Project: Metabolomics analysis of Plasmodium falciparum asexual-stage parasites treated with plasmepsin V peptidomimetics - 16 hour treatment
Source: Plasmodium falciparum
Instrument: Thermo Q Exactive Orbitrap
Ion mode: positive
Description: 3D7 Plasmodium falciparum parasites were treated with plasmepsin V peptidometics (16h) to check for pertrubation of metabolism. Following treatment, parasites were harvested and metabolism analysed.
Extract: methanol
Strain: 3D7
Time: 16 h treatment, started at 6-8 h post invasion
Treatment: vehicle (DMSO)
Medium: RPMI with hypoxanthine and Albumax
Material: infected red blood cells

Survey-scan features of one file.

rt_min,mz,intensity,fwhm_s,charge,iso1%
22.10,319.879,4.0e4,11,-,-
22.11,257.932,2.6e5,12,-,-
22.25,247.166,4.6e4,60,-,-
22.46,100.112,4.8e4,43,-,-
22.48,498.401,7.1e4,117,-,-
22.63,244.097,3.6e4,17,-,-
22.65,130.086,1.6e5,14,1,8
22.65,226.086,6.0e4,17,-,-
22.65,225.052,3.6e4,18,-,-
22.68,169.095,5.5e4,15,-,-
22.78,272.233,5.5e4,76,-,-
23.09,100.112,4.9e4,77,-,-
24.02,175.135,5.9e4,27,-,-
24.02,175.106,5.2e4,11,-,-
24.02,197.101,3.4e4,21,-,-
24.04,175.098,3.7e4,16,-,-
24.06,219.109,3.5e4,24,-,-
24.09,176.116,8.9e4,26,-,-
24.11,254.092,6.2e4,26,-,-
24.64,344.955,4.4e4,263,-,-
24.64,300.965,3.4e4,207,-,-
24.92,211.108,3.4e4,208,-,-
25.41,157.028,3.8e4,360,-,-
25.48,212.087,3.9e4,8,-,-
25.79,177.091,6.0e4,264,-,-
26.19,277.949,5.0e4,251,-,-
26.53,222.911,3.8e4,165,-,-
26.57,259.939,4.1e4,178,-,-
26.62,204.901,8.6e4,177,-,-
26.74,130.933,1.0e5,303,-,-
26.82,321.939,8.0e4,245,-,-
26.82,159.117,3.9e4,199,1,8
26.84,215.949,3.4e4,214,-,-
27.01,303.928,4.6e4,244,-,-
27.20,281.921,4.7e4,61,-,-
27.22,96.957,5.2e4,21,-,-
27.24,236.897,8.5e4,13,-,-
27.25,302.868,8.1e4,13,-,-
27.25,137.984,5.0e4,23,-,-
27.25,320.879,4.2e4,12,-,-
27.29,368.840,6.3e4,12,-,-
27.29,386.851,3.6e4,13,-,-
27.30,162.929,1.7e5,19,-,-
27.30,434.812,6.6e4,13,-,-
27.32,175.119,3.9e4,15,-,-
27.34,418.847,3.9e4,10,-,-
27.36,268.893,2.2e5,14,1,4
27.36,202.921,2.1e5,17,-,-
27.36,308.885,1.3e5,10,-,-
27.36,374.857,1.3e5,10,-,-
27.36,352.875,6.5e4,10,-,-
27.36,414.850,5.5e4,10,-,-
27.36,474.804,5.0e4,11,-,-
27.36,252.928,3.9e4,10,-,-
27.36,480.820,3.7e4,7,-,-
27.36,540.776,3.4e4,10,-,-
27.37,334.864,5.1e4,12,-,-
27.37,546.793,4.6e4,8,-,-
27.39,340.247,9.7e4,5,-,-
27.39,440.828,5.1e4,9,-,-
27.41,165.054,9.2e4,10,-,-
27.42,312.216,9.2e4,12,-,-
27.42,203.107,5.7e4,20,-,-
27.44,183.065,1.0e5,12,1,6
27.44,221.117,8.1e4,17,-,-
27.46,239.127,1.5e5,25,-,-
27.46,277.179,5.9e4,11,-,-
27.46,257.152,5.5e4,8,-,-
27.46,317.172,5.4e4,10,-,-
27.46,415.245,3.9e4,7,-,-
27.47,412.795,1.0e5,8,-,-
27.47,351.585,7.1e4,6,-,-
27.47,382.779,6.0e4,7,-,-
27.47,459.271,5.0e4,8,-,-
27.47,213.185,4.1e4,4,-,-
27.47,213.148,4.0e4,8,-,-
27.47,273.236,3.7e4,12,-,-
27.47,196.133,3.6e4,219,-,-
27.47,269.194,3.5e4,200,-,-
27.49,526.373,1.8e5,9,-,-
27.49,413.791,5.1e4,8,-,-
27.49,225.148,5.0e4,4,-,-
27.49,286.958,4.7e4,10,-,-
27.49,372.065,4.7e4,5,-,-
27.51,185.153,7.6e4,15,-,-
27.51,248.162,6.2e4,8,-,-
27.51,227.195,5.1e4,4,-,-
27.52,179.106,1.8e5,273,-,-
27.52,294.206,1.5e5,26,-,-
27.52,242.175,1.4e5,13,-,-
27.52,362.788,1.2e5,4,-,-
27.52,251.164,1.1e5,219,-,-
27.52,272.258,8.9e4,9,-,-
27.52,135.117,8.3e4,4,-,-
27.52,150.026,8.3e4,15,-,-
27.52,616.176,6.7e4,9,-,-
27.52,330.007,6.4e4,11,-,-
27.52,434.881,6.1e4,12,-,-
27.52,185.117,5.1e4,4,-,-
27.52,131.118,3.5e4,10,-,-
27.54,161.096,1.9e5,196,-,-
27.54,499.403,1.4e5,10,-,-
27.54,253.191,9.2e4,5,-,-
27.54,312.253,7.5e4,3,-,-
27.54,247.226,7.0e4,14,-,-
27.54,197.154,4.3e4,3,-,-
27.56,144.138,7.1e4,12,-,-
27.56,214.099,5.7e4,13,-,-
27.56,121.072,3.8e4,9,-,-
27.57,432.885,1.2e5,15,-,-
27.57,413.288,9.9e4,13,-,-
27.57,464.881,7.6e4,9,-,-
27.59,363.289,7.4e4,6,-,-
27.59,100.109,4.8e4,9,-,-
27.59,348.256,4.7e4,10,-,-
27.59,224.100,4.1e4,18,-,-
27.59,251.200,4.0e4,7,-,-
27.59,141.091,3.5e4,10,-,-
27.60,195.101,2.6e5,804,-,-
27.60,380.875,1.1e5,8,-,-
27.60,302.565,7.6e4,11,-,-
27.60,284.222,7.0e4,204,-,-
27.60,173.128,4.0e4,6,-,-
27.60,230.174,3.9e4,5,-,-
27.60,178.123,3.5e4,11,-,-
27.62,318.899,1.7e5,27,-,-
27.62,548.865,9.6e4,12,-,-
27.62,358.917,7.8e4,9,-,-
27.62,182.154,7.4e4,11,-,-
27.62,252.928,7.3e4,9,-,-
27.63,402.882,1.1e5,8,-,-
27.63,380.900,1.1e5,10,-,-
27.63,340.095,8.0e4,7,-,-
27.63,254.174,8.0e4,11,-,-
27.63,453.091,7.5e4,7,-,-
27.63,225.185,4.1e4,7,-,-
27.65,446.845,1.5e5,22,-,-
27.65,239.200,5.0e4,11,-,-
27.67,209.153,3.1e5,8,-,-
27.67,167.033,2.3e5,4,-,-
27.67,324.216,2.1e5,20,-,-
27.67,296.917,2.1e5,26,-,-
27.67,177.127,2.0e5,221,-,-
27.67,163.075,1.4e5,23,-,-
27.67,449.912,1.2e5,22,-,-
27.67,316.284,1.1e5,13,-,-
27.67,241.179,5.8e4,10,-,-
27.67,326.281,5.8e4,6,-,-
27.67,240.159,5.2e4,15,-,-
27.67,100.075,4.6e4,7,-,-
27.68,129.127,2.1e5,20,-,-
27.68,212.164,1.4e5,7,-,-
27.68,301.141,1.1e5,13,-,-
27.68,169.122,6.4e4,13,-,-
27.68,151.096,5.7e4,13,-,-
27.68,399.251,5.0e4,12,-,-
27.68,328.012,5.0e4,14,-,-
27.70,111.117,2.3e5,17,-,-
27.70,224.164,1.3e5,3,-,-
27.70,288.252,1.1e5,10,-,-
27.70,195.122,1.1e5,5,-,-
27.70,284.961,9.5e4,4,-,-
27.70,208.169,7.4e4,14,-,-
27.70,156.102,6.5e4,9,-,-
27.71,340.327,2.9e5,6,-,-
27.71,177.054,2.3e5,28,-,-
27.71,227.211,2.1e5,6,-,-
27.71,430.887,2.0e5,22,-,-
27.71,191.179,1.4e5,5,-,-
27.71,244.227,1.4e5,12,-,-
27.71,235.169,8.2e4,14,-,-
27.71,210.148,7.9e4,8,-,-
27.71,111.044,7.0e4,13,-,-
27.73,171.149,2.3e5,23,-,-
27.73,290.186,1.9e5,16,-,-
27.73,428.890,1.2e5,12,-,-
27.73,340.816,1.1e5,7,-,-
27.73,267.194,8.2e4,10,-,-
27.74,526.373,2.3e5,6,2,98
27.74,360.181,1.6e5,16,-,-
27.74,159.113,8.4e4,8,-,-
27.74,167.106,7.9e4,10,-,-
27.74,262.237,6.5e4,5,-,-
27.76,331.001,2.8e5,9,-,-
27.76,498.341,2.2e5,11,-,-
27.76,198.148,1.9e5,7,-,-
27.77,205.086,1.8e5,13,-,-
27.79,142.122,2.9e5,25,-,-
27.81,266.232,2.8e5,5,-,-
27.81,173.081,2.4e5,21,-,-
27.81,287.221,2.3e5,14,-,-
27.81,313.143,2.2e5,11,-,-
27.81,194.154,2.2e5,7,-,-
27.81,183.078,1.3e5,13,-,-
27.81,209.190,1.2e5,9,-,-
27.82,383.216,3.2e5,6,-,-
27.82,226.180,2.4e5,30,-,-
27.82,171.113,1.5e5,19,-,-
27.82,299.220,1.1e5,16,-,-
27.82,380.875,9.4e4,5,-,-
